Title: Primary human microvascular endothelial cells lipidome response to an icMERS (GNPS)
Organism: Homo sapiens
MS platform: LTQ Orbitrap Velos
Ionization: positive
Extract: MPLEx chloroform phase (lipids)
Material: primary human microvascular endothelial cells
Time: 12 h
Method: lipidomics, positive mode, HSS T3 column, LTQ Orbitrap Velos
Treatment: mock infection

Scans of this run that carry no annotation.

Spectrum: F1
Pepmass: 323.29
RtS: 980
mz: [305.226, 287.252, 123.084, 267.153, 265.298, 165.137, 109.082, 263.166, 151.141, 277.223, 179.128, 191.178, 249.202, 149.160]
rel_int: [100, 21, 14, 11, 9, 7, 6, 6, 6, 5, 5, 5, 4, 4]

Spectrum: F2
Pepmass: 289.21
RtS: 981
mz: [271.223, 233.228, 191.128, 205.144, 219.141, 243.193, 215.192, 149.197, 163.191, 135.079, 261.217, 177.184, 201.177, 171.215]
rel_int: [100, 33, 22, 16, 16, 15, 15, 13, 10, 10, 10, 9, 7, 7]

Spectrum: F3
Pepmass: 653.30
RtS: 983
mz: [597.246, 635.289, 541.161, 579.236, 581.366, 598.267, 546.830, 369.174, 636.374, 551.290, 523.197, 593.481, 607.373]
rel_int: [100, 26, 17, 9, 5, 3, 3, 3, 2, 1, 1, 1, 1]

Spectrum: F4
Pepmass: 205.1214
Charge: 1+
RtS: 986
mz: [149.053, 135.154, 177.198, 163.108, 187.223, 109.140, 147.160, 195.125, 145.104, 107.112, 130.983]
rel_int: [100, 47, 29, 28, 12, 5, 5, 3, 2, 2, 2]

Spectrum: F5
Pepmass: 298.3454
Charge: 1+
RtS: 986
mz: [280.287, 270.306, 281.258, 263.269, 282.176, 262.332, 253.220, 239.262, 252.199, 220.168, 137.168, 256.251, 242.248, 95.118]
rel_int: [100, 46, 36, 13, 7, 7, 6, 4, 4, 3, 2, 2, 2, 2]

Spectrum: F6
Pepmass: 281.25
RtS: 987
mz: [263.271, 245.232, 223.199, 207.115, 264.254, 123.101, 109.111, 151.114, 205.262, 137.141, 149.112, 165.217, 179.175, 235.293]
rel_int: [100, 38, 19, 19, 17, 10, 8, 8, 8, 8, 8, 7, 7, 7]

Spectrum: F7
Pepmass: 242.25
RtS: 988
mz: [224.248, 225.264, 206.255, 172.165, 189.206, 169.130, 223.168, 200.237, 156.047, 111.134, 165.074, 59.971, 196.106, 195.195]
rel_int: [100, 33, 21, 6, 5, 5, 5, 4, 4, 3, 3, 3, 3, 3]

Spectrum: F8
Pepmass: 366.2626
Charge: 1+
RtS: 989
mz: [348.263, 297.110, 349.246, 330.321, 308.341, 320.272, 310.278, 334.307, 331.238, 338.347, 245.180, 321.314, 123.102, 324.266]
rel_int: [100, 34, 31, 18, 10, 8, 7, 7, 6, 6, 6, 5, 5, 5]

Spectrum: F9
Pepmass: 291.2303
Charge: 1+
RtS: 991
mz: [273.195, 255.228, 245.232, 147.106, 235.126, 167.116, 195.173, 109.084, 181.085, 153.162, 209.168, 151.194, 95.112, 231.185]
rel_int: [100, 16, 13, 8, 3, 3, 2, 2, 2, 2, 2, 2, 2, 1]

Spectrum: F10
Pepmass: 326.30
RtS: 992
mz: [298.324, 308.262, 183.149, 309.278, 284.303, 291.255, 270.210, 256.173, 290.262, 268.253, 294.231, 267.218, 280.260, 266.306]
rel_int: [100, 36, 32, 32, 14, 6, 5, 4, 3, 3, 3, 2, 2, 2]

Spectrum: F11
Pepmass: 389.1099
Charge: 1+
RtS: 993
mz: [371.299, 263.065, 123.078, 372.193, 333.205, 315.113, 361.279, 331.235, 343.193, 353.397, 267.249, 189.118, 277.179, 245.253]
rel_int: [100, 32, 20, 17, 12, 11, 10, 9, 9, 8, 6, 6, 6, 6]

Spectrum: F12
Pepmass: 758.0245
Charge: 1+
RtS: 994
mz: [740.536, 739.723, 646.545, 741.544, 255.222, 281.156, 339.988, 722.672, 723.527, 645.633, 699.552, 671.443, 700.522, 503.257]
rel_int: [100, 59, 57, 52, 45, 41, 40, 35, 21, 18, 15, 15, 15, 14]

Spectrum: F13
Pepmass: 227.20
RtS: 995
mz: [209.146, 191.213, 165.088, 169.135, 133.091, 210.140, 123.166, 153.171, 171.090, 127.128, 167.191, 139.066, 151.139, 143.116]
rel_int: [100, 59, 55, 44, 15, 15, 9, 7, 7, 6, 5, 5, 5, 5]

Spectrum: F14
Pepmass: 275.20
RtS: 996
mz: [257.224, 191.140, 205.167, 219.270, 149.048, 177.112, 201.141, 135.098, 217.257, 153.115, 258.141, 233.236, 151.090, 203.192]
rel_int: [100, 53, 36, 25, 22, 16, 13, 11, 9, 8, 8, 7, 7, 7]

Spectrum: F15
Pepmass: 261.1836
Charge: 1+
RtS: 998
mz: [243.215, 191.144, 177.133, 205.179, 149.123, 261.185, 107.090, 203.153, 135.129, 217.238, 187.195, 233.239, 151.124, 219.215]
rel_int: [100, 56, 48, 34, 33, 28, 24, 17, 15, 9, 9, 8, 8, 8]

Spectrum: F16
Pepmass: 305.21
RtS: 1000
mz: [305.209, 123.117, 183.137, 287.199, 149.059, 287.238, 113.059, 109.101, 165.127, 135.080, 151.148, 212.237, 137.132, 123.080]
rel_int: [100, 38, 37, 32, 22, 16, 16, 13, 12, 10, 10, 10, 8, 8]

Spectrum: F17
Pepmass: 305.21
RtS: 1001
mz: [287.257, 183.157, 165.133, 179.223, 249.181, 151.106, 221.167, 259.231, 163.171, 231.209, 149.126, 127.109, 177.186, 247.267]
rel_int: [100, 39, 11, 9, 9, 9, 9, 8, 7, 7, 7, 7, 6, 6]

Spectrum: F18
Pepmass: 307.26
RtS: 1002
mz: [289.229, 271.271, 251.138, 123.115, 165.190, 205.180, 209.171, 109.120, 149.166, 181.137, 290.221, 247.215, 191.164, 261.266]
rel_int: [100, 15, 12, 10, 9, 9, 8, 7, 7, 7, 7, 7, 6, 6]

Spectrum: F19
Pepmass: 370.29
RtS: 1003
mz: [353.291, 227.113, 352.438, 314.213, 310.334, 335.416, 328.214, 241.200, 300.245, 325.314, 315.133, 324.367, 212.190, 282.322]
rel_int: [100, 81, 68, 7, 5, 5, 5, 3, 2, 2, 2, 2, 2, 1]

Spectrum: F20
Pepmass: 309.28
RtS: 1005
mz: [291.276, 251.270, 273.234, 109.108, 151.110, 253.272, 165.178, 149.127, 123.122, 309.280, 207.134, 277.199, 263.293, 267.226]
rel_int: [100, 29, 23, 13, 13, 11, 9, 9, 7, 6, 6, 6, 5, 5]

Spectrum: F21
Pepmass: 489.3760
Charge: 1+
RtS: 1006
mz: [377.236, 383.143, 471.311, 293.081, 335.261, 474.382, 369.208, 472.320, 433.240, 105.026, 265.108, 229.037, 417.311, 378.179]
rel_int: [100, 12, 12, 10, 8, 7, 7, 6, 5, 5, 4, 3, 3, 3]

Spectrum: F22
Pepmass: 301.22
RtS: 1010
mz: [217.175, 283.269, 245.189, 149.055, 255.206, 189.162, 243.213, 231.172, 227.228, 140.132, 175.133, 259.137, 273.255, 157.146]
rel_int: [100, 75, 33, 27, 23, 23, 15, 12, 12, 10, 10, 10, 9, 8]

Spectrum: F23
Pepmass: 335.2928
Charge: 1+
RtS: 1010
mz: [335.292, 109.101, 317.283, 95.085, 123.116, 137.132, 149.059, 121.101, 317.246, 135.116, 137.096, 151.148, 163.148, 165.163]
rel_int: [100, 15, 14, 12, 12, 7, 7, 6, 5, 5, 5, 4, 4, 4]

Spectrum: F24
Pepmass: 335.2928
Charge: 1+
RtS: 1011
mz: [317.315, 299.262, 279.253, 123.106, 209.155, 205.170, 151.174, 277.258, 109.140, 165.141, 251.188, 195.218, 237.178, 137.091]
rel_int: [100, 16, 12, 9, 8, 7, 7, 7, 7, 7, 7, 7, 7, 6]

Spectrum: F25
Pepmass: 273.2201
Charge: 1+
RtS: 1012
mz: [273.220, 147.116, 255.210, 159.116, 217.158, 167.143, 199.148, 109.101, 245.226, 127.111, 149.132, 135.080, 191.143, 229.194]
rel_int: [100, 16, 12, 5, 5, 4, 4, 3, 3, 2, 2, 2, 2, 2]

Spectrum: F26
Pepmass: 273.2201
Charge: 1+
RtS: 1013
mz: [255.229, 147.142, 167.152, 245.256, 159.112, 217.202, 199.168, 173.180, 149.126, 127.101, 135.076, 215.185, 177.176, 213.187]
rel_int: [100, 46, 33, 21, 16, 14, 10, 8, 7, 6, 6, 6, 6, 5]

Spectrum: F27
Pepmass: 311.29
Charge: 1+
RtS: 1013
mz: [151.105, 275.244, 293.233, 109.098, 165.155, 123.089, 191.173, 137.128, 179.144, 95.109, 233.206, 205.150, 127.097, 125.134]
rel_int: [100, 87, 83, 46, 43, 38, 33, 28, 24, 24, 21, 16, 14, 14]

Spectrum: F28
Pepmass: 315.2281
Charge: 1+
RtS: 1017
mz: [297.242, 117.038, 259.154, 149.097, 193.201, 298.323, 231.159, 217.175, 203.164, 287.348, 209.173, 165.094, 245.168, 269.308]
rel_int: [100, 69, 35, 30, 21, 20, 18, 17, 17, 16, 13, 13, 12, 10]

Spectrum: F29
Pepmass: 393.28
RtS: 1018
mz: [376.280, 375.284, 393.279, 337.076, 271.159, 357.349, 323.210, 309.365, 347.287, 335.301, 263.193, 149.063, 281.028, 123.162]
rel_int: [100, 38, 5, 4, 3, 2, 2, 2, 2, 1, 1, 1, 1, 1]

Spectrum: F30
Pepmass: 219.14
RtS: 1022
mz: [201.124, 149.076, 135.068, 163.182, 131.117, 191.135, 177.182, 175.175, 97.090, 173.162, 123.076, 145.127, 159.107, 161.126]
rel_int: [100, 68, 61, 29, 18, 15, 12, 12, 11, 10, 7, 6, 5, 5]

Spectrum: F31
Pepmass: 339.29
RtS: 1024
mz: [321.295, 283.153, 293.248, 217.127, 303.257, 99.125, 140.121, 322.371, 281.283, 189.227, 265.227, 175.171, 151.094, 149.076]
rel_int: [100, 37, 25, 10, 8, 6, 5, 4, 4, 4, 4, 3, 3, 3]

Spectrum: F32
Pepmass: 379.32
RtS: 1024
mz: [379.317, 361.309, 109.101, 123.116, 343.298, 151.148, 137.132, 257.153, 149.059, 149.132, 95.085, 233.226, 191.179, 135.116]
rel_int: [100, 37, 19, 12, 11, 11, 9, 8, 8, 8, 6, 6, 5, 5]

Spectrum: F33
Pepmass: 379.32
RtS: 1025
mz: [361.285, 343.271, 251.210, 321.231, 257.149, 235.186, 319.302, 149.139, 277.116, 323.233, 151.099, 109.071, 305.243, 123.078]
rel_int: [100, 13, 9, 7, 7, 5, 5, 5, 4, 4, 4, 4, 4, 3]

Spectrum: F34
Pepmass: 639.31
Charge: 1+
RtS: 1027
mz: [583.248, 369.181, 611.324, 527.186, 639.314, 582.244, 526.182, 433.153, 181.026, 394.088, 395.091, 377.090, 313.119, 555.261]
rel_int: [100, 45, 37, 31, 30, 20, 14, 10, 8, 8, 7, 7, 5, 5]

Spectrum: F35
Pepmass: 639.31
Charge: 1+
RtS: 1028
mz: [583.265, 611.354, 582.329, 369.177, 622.410, 621.323, 527.217, 581.626, 433.263, 584.136]
rel_int: [100, 61, 21, 6, 5, 4, 3, 3, 2, 1]

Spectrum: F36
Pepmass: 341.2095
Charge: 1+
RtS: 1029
mz: [219.121, 323.258, 285.278, 135.175, 151.081, 201.248, 313.380, 298.341, 169.182, 257.155, 295.305, 191.238, 149.085, 305.251]
rel_int: [100, 44, 9, 8, 8, 8, 7, 6, 6, 4, 3, 3, 3, 3]

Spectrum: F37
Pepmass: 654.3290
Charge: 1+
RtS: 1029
mz: [599.250, 543.189, 369.181, 313.119, 611.325, 181.026, 581.241, 582.250, 283.109, 487.126, 517.349, 158.117, 344.900, 383.184]
rel_int: [100, 95, 45, 21, 16, 10, 9, 8, 8, 7, 4, 4, 3, 2]

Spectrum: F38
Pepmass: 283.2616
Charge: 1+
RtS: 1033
mz: [265.223, 247.231, 123.082, 137.127, 151.121, 165.179, 163.152, 95.083, 177.190, 227.046, 141.144, 149.112, 213.231, 237.169]
rel_int: [100, 46, 13, 12, 8, 8, 8, 7, 6, 5, 5, 5, 4, 4]

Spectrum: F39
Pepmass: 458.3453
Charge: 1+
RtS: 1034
mz: [315.179, 165.091, 133.085, 121.064, 103.038, 291.231, 209.117, 247.205, 177.112, 147.080, 227.127, 271.153, 441.320, 277.216]
rel_int: [100, 93, 89, 65, 50, 48, 37, 36, 15, 13, 9, 9, 8, 8]

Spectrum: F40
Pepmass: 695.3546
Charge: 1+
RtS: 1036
mz: [686.631, 678.271, 677.302, 665.261, 637.443, 639.318, 283.286, 583.456, 635.516, 659.545, 227.191, 582.479, 544.612, 687.381]
rel_int: [100, 38, 21, 11, 10, 6, 5, 5, 5, 4, 4, 4, 4, 3]

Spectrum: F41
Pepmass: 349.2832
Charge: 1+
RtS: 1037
mz: [331.281, 123.095, 291.240, 149.082, 151.094, 237.220, 313.267, 191.130, 293.225, 137.083, 195.097, 165.181, 303.346, 111.082]
rel_int: [100, 21, 16, 15, 14, 13, 12, 12, 11, 11, 10, 10, 9, 8]

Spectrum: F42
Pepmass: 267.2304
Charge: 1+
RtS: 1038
mz: [267.231, 137.132, 109.101, 123.116, 95.085, 249.221, 113.059, 151.148, 183.137, 179.143, 165.127, 141.091, 97.101, 165.163]
rel_int: [100, 80, 67, 63, 59, 53, 49, 45, 41, 34, 30, 24, 23, 22]

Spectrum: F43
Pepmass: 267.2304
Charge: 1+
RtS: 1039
mz: [249.211, 183.147, 221.234, 231.173, 165.125, 123.115, 137.120, 151.133, 211.104, 109.122, 169.151, 209.139, 179.178, 197.119]
rel_int: [100, 18, 17, 16, 13, 12, 11, 11, 8, 7, 7, 7, 6, 5]

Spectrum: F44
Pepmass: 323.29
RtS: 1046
mz: [305.267, 287.249, 123.121, 265.260, 267.163, 109.114, 163.190, 191.211, 151.155, 149.113, 179.169, 211.154, 137.116, 221.248]
rel_int: [100, 24, 17, 12, 9, 6, 5, 5, 5, 5, 5, 5, 5, 4]

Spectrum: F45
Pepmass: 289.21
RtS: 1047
mz: [271.207, 233.040, 191.108, 176.966, 205.138, 219.134, 243.224, 215.103, 149.101, 167.121, 163.104, 201.110, 217.108, 171.183]
rel_int: [100, 32, 27, 14, 14, 14, 14, 12, 11, 9, 8, 6, 6, 6]

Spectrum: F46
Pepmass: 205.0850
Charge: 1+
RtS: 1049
mz: [149.111, 135.116, 163.158, 187.113, 109.124, 177.150, 121.147, 147.134, 107.109, 148.001, 145.081, 175.197, 66.991, 149.963]
rel_int: [100, 61, 22, 21, 15, 14, 13, 4, 3, 2, 2, 1, 1, 1]

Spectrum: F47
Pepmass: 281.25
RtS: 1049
mz: [263.254, 235.211, 245.215, 207.228, 264.255, 151.154, 137.133, 197.193, 183.159, 165.174, 225.178, 123.079, 205.185, 179.170]
rel_int: [100, 27, 25, 19, 17, 10, 9, 9, 9, 9, 8, 8, 7, 7]

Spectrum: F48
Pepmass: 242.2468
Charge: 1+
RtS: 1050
mz: [206.254, 207.222, 189.212, 144.164, 172.140, 186.166, 130.125, 136.938, 185.176, 157.190, 184.154, 215.143, 214.197, 169.221]
rel_int: [100, 86, 51, 44, 30, 27, 25, 16, 14, 13, 13, 13, 11, 11]

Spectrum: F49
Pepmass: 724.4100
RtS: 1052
mz: [255.284, 716.098, 707.534, 689.473, 706.700, 694.365, 661.399, 666.552, 638.417, 171.114, 650.514, 705.971, 628.031, 688.846]
rel_int: [100, 50, 45, 22, 22, 18, 17, 8, 8, 7, 7, 6, 5, 5]

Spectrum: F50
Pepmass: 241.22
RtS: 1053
mz: [223.171, 205.206, 157.150, 171.116, 185.101, 143.162, 129.135, 209.250, 153.061, 139.168, 167.191, 109.131, 181.221, 183.194]
rel_int: [100, 27, 11, 11, 9, 8, 4, 3, 3, 3, 3, 2, 2, 2]

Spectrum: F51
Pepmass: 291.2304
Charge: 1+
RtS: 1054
mz: [291.231, 273.220, 245.226, 147.116, 255.210, 109.101, 195.137, 149.132, 121.101, 167.143, 163.148, 123.116, 95.085, 135.117]
rel_int: [100, 43, 11, 11, 10, 5, 4, 3, 3, 3, 3, 3, 3, 3]

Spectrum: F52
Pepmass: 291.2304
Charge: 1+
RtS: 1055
mz: [273.238, 245.243, 255.235, 147.140, 235.176, 273.885, 195.188, 167.183, 181.106, 153.190, 109.121, 163.128, 203.190, 209.219]
rel_int: [100, 14, 13, 9, 3, 3, 3, 3, 2, 2, 2, 2, 2, 1]

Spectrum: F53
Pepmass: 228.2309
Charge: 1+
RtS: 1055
mz: [211.129, 193.156, 210.197, 175.104, 166.184, 151.180, 129.149, 147.158, 133.121, 95.123, 170.116, 200.139, 115.106, 182.222]
rel_int: [100, 83, 28, 26, 7, 6, 5, 3, 3, 2, 2, 2, 2, 1]

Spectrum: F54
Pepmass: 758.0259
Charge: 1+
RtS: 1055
mz: [340.004, 282.250, 281.246, 255.231, 646.449, 133.085, 707.483, 184.072, 135.065, 402.251, 428.959, 326.687, 575.464, 156.055]
rel_int: [100, 52, 50, 32, 15, 8, 8, 8, 7, 7, 7, 6, 6, 6]

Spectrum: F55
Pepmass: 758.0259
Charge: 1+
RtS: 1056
mz: [740.611, 339.982, 646.453, 722.605, 645.692, 739.851, 281.217, 282.261, 255.159, 503.123, 741.712, 698.436, 699.372, 749.367]
rel_int: [100, 52, 38, 23, 20, 16, 16, 16, 16, 14, 14, 8, 7, 6]

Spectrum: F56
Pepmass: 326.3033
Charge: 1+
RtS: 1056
mz: [326.304, 298.309, 284.294, 308.292, 95.085, 109.101, 123.117, 97.101, 111.116]
rel_int: [100, 83, 17, 1, 1, 1, 1, 1, 1]

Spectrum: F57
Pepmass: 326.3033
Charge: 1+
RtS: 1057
mz: [298.340, 183.100, 308.273, 309.301, 284.297, 291.258, 270.253, 228.255, 290.336, 294.249, 197.057, 281.297, 269.207, 256.292]
rel_int: [100, 25, 24, 21, 13, 4, 3, 3, 2, 1, 1, 1, 1, 1]

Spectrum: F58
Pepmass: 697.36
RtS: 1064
mz: [639.408, 591.136, 680.460, 323.389, 637.386, 679.476, 565.445, 610.463, 688.960, 662.510, 355.246, 340.022, 573.537, 669.535]
rel_int: [100, 39, 26, 16, 16, 13, 9, 6, 5, 5, 5, 4, 4, 4]

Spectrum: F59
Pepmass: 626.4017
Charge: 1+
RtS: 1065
mz: [609.331, 341.200, 553.302, 285.137, 255.243, 608.064, 309.300, 339.351]
rel_int: [100, 38, 18, 3, 2, 2, 2, 1]

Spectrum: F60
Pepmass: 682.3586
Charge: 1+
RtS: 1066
mz: [637.376, 665.482, 255.289, 673.871, 581.306]
rel_int: [100, 88, 15, 5, 1]

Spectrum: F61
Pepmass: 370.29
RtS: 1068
mz: [353.284, 227.131, 352.383, 248.221, 314.310, 247.174, 310.330, 335.357, 281.269, 241.127, 353.944, 334.383, 324.371, 313.287]
rel_int: [100, 79, 30, 5, 4, 3, 3, 3, 3, 2, 2, 2, 2, 1]

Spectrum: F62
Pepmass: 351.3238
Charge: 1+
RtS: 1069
mz: [333.341, 315.330, 151.179, 191.192, 109.117, 123.126, 334.403, 295.318, 229.133, 193.246, 205.207, 305.363, 209.233, 275.219]
rel_int: [100, 19, 17, 12, 11, 7, 6, 6, 5, 4, 4, 3, 3, 3]

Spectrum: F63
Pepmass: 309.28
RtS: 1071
mz: [291.260, 251.212, 273.228, 109.100, 151.141, 165.125, 123.100, 149.131, 309.283, 277.214, 233.215, 263.197, 207.264, 95.109]
rel_int: [100, 40, 26, 17, 15, 12, 10, 9, 7, 7, 7, 6, 6, 6]

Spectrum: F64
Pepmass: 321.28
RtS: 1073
mz: [303.286, 209.142, 321.279, 263.331, 237.206, 265.227, 149.071, 275.243, 123.160, 195.193, 109.102, 165.215, 151.192, 251.261]
rel_int: [100, 87, 33, 15, 12, 11, 11, 9, 9, 8, 7, 7, 7, 7]

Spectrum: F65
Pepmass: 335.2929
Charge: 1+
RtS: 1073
mz: [335.292, 95.085, 109.101, 123.116, 137.096, 121.101, 317.282, 137.132, 149.059, 135.116, 107.085, 149.132, 97.100, 151.148]
rel_int: [100, 47, 45, 40, 22, 22, 19, 18, 17, 15, 12, 12, 11, 10]

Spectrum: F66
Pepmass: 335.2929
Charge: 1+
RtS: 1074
mz: [317.277, 299.208, 279.184, 237.233, 251.283, 265.154, 209.203, 223.184, 289.191, 151.150, 277.310, 137.143, 195.107, 149.163]
rel_int: [100, 15, 10, 8, 7, 7, 7, 7, 7, 6, 6, 6, 6, 6]

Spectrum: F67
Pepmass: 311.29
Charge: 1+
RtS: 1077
mz: [151.131, 275.228, 293.240, 109.074, 165.132, 123.082, 191.184, 137.113, 179.202, 233.225, 95.079, 205.209, 127.110, 249.216]
rel_int: [100, 94, 80, 49, 47, 36, 33, 30, 25, 23, 22, 19, 16, 13]

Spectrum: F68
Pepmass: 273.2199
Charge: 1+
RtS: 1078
mz: [273.220, 147.116, 255.210, 159.116, 217.158, 167.142, 109.101, 199.148, 127.111, 245.226, 149.132, 215.178, 203.142, 229.194]
rel_int: [100, 15, 13, 5, 4, 4, 4, 3, 3, 3, 2, 2, 2, 2]

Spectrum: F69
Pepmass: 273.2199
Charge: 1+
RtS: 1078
mz: [255.240, 147.093, 167.166, 245.257, 159.123, 217.204, 199.234, 173.152, 213.136, 229.221, 256.234, 127.129, 189.229, 191.165]
rel_int: [100, 50, 36, 25, 18, 15, 11, 10, 8, 8, 8, 8, 6, 6]

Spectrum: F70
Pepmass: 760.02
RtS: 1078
mz: [743.671, 730.001, 752.171, 742.858, 309.305, 751.147, 340.054, 647.524, 730.649, 342.063, 675.465, 227.218, 547.390, 648.606]
rel_int: [100, 65, 55, 48, 31, 26, 23, 22, 20, 15, 14, 13, 13, 13]

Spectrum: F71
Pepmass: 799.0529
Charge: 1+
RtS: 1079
mz: [255.231, 659.284, 256.234, 133.085, 281.244, 282.250, 184.073, 669.724, 155.069, 106.986, 481.476, 283.258, 687.532, 702.414]
rel_int: [100, 70, 25, 16, 11, 11, 10, 7, 7, 7, 7, 6, 6, 6]

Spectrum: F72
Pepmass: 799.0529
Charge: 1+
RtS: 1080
mz: [781.589, 255.184, 659.343, 782.618, 739.422, 780.483, 763.460, 753.697, 790.751, 789.890, 740.569, 764.423, 741.593, 687.583]
rel_int: [100, 70, 69, 48, 37, 31, 27, 24, 20, 18, 17, 13, 11, 11]

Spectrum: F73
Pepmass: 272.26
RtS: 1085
mz: [255.240, 254.243, 62.079, 147.192, 237.251, 229.202, 173.163, 202.215, 199.201, 167.195, 255.880, 231.195, 236.231, 198.094]
rel_int: [100, 41, 28, 7, 5, 5, 3, 2, 2, 2, 2, 1, 1, 1]

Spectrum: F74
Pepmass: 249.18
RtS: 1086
mz: [231.160, 165.113, 151.117, 193.109, 175.100, 135.054, 109.110, 149.059, 163.166, 191.122, 137.091, 161.179, 207.196, 203.191]
rel_int: [100, 32, 26, 24, 22, 22, 19, 17, 14, 12, 11, 10, 9, 6]

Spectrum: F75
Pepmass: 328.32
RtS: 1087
mz: [310.301, 311.266, 267.251, 300.311, 299.337, 272.166, 293.242, 282.337, 268.261, 296.324, 253.117, 185.170, 284.335, 251.148]
rel_int: [100, 23, 10, 7, 4, 4, 3, 3, 2, 2, 2, 2, 1, 1]

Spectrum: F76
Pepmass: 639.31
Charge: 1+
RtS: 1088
mz: [583.247, 527.185, 582.244, 639.311, 526.182, 369.181, 611.325, 394.089, 395.091, 393.085, 338.026, 337.023, 471.123, 339.028]
rel_int: [100, 30, 21, 19, 14, 10, 9, 8, 7, 5, 3, 2, 2, 2]

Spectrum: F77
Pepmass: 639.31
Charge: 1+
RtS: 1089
mz: [583.300, 582.520, 611.377, 527.257, 583.967, 581.575, 369.206, 622.462, 526.251, 621.407]
rel_int: [100, 30, 15, 3, 2, 2, 2, 1, 1, 1]

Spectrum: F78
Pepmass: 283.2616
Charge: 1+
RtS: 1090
mz: [283.262, 95.085, 109.101, 123.116, 121.101, 135.116, 97.101, 137.132, 149.132, 247.242, 111.116, 265.252, 163.148, 151.148]
rel_int: [100, 21, 20, 15, 10, 9, 9, 9, 8, 8, 7, 7, 6, 6]

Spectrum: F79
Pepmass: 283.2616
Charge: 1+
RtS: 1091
mz: [265.237, 247.253, 123.116, 163.192, 165.170, 95.108, 151.173, 149.147, 227.139, 177.146, 125.138, 181.153, 135.144, 81.062]
rel_int: [100, 46, 12, 8, 8, 7, 7, 7, 5, 5, 5, 5, 4, 4]

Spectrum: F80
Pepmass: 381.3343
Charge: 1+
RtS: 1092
mz: [109.101, 363.324, 123.116, 151.148, 95.085, 137.096, 137.132, 163.148, 191.179, 121.101, 111.116, 149.059, 149.132, 111.080]
rel_int: [100, 76, 58, 49, 41, 31, 30, 29, 26, 26, 24, 24, 23, 23]

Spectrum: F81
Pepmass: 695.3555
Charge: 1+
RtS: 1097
mz: [686.638, 677.708, 678.518, 639.418, 227.262, 283.273, 583.401, 637.384, 309.297, 310.381, 665.550, 635.470, 171.212, 649.574]
rel_int: [100, 21, 14, 10, 7, 6, 6, 6, 5, 4, 4, 4, 3, 3]

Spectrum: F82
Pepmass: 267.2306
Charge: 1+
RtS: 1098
mz: [267.231, 249.221, 137.132, 183.137, 123.116, 109.101, 95.085, 113.059, 151.148, 179.143, 165.127, 231.210, 221.226, 141.091]
rel_int: [100, 47, 40, 37, 28, 28, 26, 23, 20, 18, 17, 14, 13, 13]

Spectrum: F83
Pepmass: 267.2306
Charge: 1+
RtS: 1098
mz: [249.202, 183.148, 221.209, 231.214, 165.145, 123.102, 137.103, 151.122, 109.106, 211.123, 179.154, 197.221, 191.179, 169.104]
rel_int: [100, 19, 18, 16, 12, 10, 10, 10, 7, 7, 6, 6, 5, 5]

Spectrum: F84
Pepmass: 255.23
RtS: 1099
mz: [237.214, 199.180, 195.154, 219.215, 185.157, 171.107, 145.125, 213.094, 157.197, 159.162, 173.160, 131.072, 227.206, 147.114]
rel_int: [100, 92, 46, 35, 26, 23, 20, 16, 14, 10, 10, 9, 9, 6]

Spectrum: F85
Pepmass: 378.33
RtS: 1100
mz: [88.104, 360.380, 361.318, 322.176, 350.356, 343.284, 332.186, 266.259, 238.239, 123.143, 320.370, 248.214, 113.051, 333.378]
rel_int: [100, 77, 43, 14, 10, 8, 8, 7, 7, 7, 5, 5, 5, 5]

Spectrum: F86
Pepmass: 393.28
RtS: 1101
mz: [376.294, 375.363, 337.075, 357.364, 347.267, 271.202, 335.342, 374.354, 149.160, 309.250, 156.170, 338.074, 293.214, 348.322]
rel_int: [100, 57, 25, 4, 3, 3, 2, 2, 2, 2, 2, 2, 1, 1]

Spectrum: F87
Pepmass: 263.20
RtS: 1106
mz: [263.200, 175.111, 135.080, 151.075, 165.091, 161.096, 149.096, 123.117, 179.106, 245.226, 189.127, 147.080, 109.101, 97.101]
rel_int: [100, 20, 19, 17, 13, 11, 10, 10, 9, 7, 7, 6, 5, 5]

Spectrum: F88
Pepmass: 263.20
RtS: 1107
mz: [245.234, 175.140, 149.168, 179.137, 135.074, 123.117, 151.093, 189.141, 165.141, 161.201, 207.219, 193.139, 205.230, 177.219]
rel_int: [100, 34, 19, 19, 19, 18, 15, 14, 14, 11, 9, 8, 8, 7]

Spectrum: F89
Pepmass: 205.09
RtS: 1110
mz: [149.044, 135.126, 187.173, 123.167, 159.092, 95.081, 145.130, 144.176, 202.245, 137.179, 147.110]
rel_int: [100, 43, 17, 7, 4, 3, 3, 2, 1, 1, 1]

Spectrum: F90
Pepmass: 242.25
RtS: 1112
mz: [224.226, 225.250, 207.210, 186.239, 206.221, 189.185, 214.255, 200.224, 210.229, 198.209, 201.234, 185.229, 183.226, 58.058]
rel_int: [100, 80, 50, 33, 31, 23, 18, 12, 11, 9, 7, 6, 5, 5]

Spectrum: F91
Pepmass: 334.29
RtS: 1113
mz: [316.282, 131.088, 317.337, 113.100, 208.256, 278.306, 85.078, 83.115, 149.184, 264.314, 123.147, 236.190, 211.222, 165.193]
rel_int: [100, 68, 33, 18, 17, 14, 14, 14, 12, 11, 10, 10, 10, 9]
